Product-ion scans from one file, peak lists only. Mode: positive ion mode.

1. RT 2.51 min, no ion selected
MZ;Abund
346.3000;1.00

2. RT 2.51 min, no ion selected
MZ;Abund
627.5000;1.00

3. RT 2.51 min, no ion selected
MZ;Abund
605.6000;1.00

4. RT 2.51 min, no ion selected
MZ;Abund
649.5000;1.00

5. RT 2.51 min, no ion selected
MZ;Abund
627.5000;1.00

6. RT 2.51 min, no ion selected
MZ;Abund
625.5000;1.00

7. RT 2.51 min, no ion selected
MZ;Abund
623.5000;1.00

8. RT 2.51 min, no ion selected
MZ;Abund
570.6000;1.00

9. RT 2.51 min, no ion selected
MZ;Abund
605.6000;1.00

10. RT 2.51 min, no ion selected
MZ;Abund
603.5000;1.00

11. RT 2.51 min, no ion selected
MZ;Abund
601.5000;1.00

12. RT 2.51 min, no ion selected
MZ;Abund
599.5000;1.00

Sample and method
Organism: Mus musculus
Instrument: Agilent 6460 QQQ
Preparation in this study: Liver extracted with 80% methanol; condensates separated by centrifugation; fractions methanol-extracted, reconstituted in 70% acetonitrile, spiked with SPLASH LIPIDOMIX; C18 reversed-phase LC, Agilent 6460 QQQ targeted.
Sample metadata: method: standard dilution 1 in 20; metabolite timing: added before incubation; treatment: MED1 low-complexity domain with 150 nM RNA; fraction: condensate; material: liver metabolite extract with MED1 condensates; extract: no heat step
Study: Biomolecular condensates create phospholipid-enriched microenvironments (Part 6)
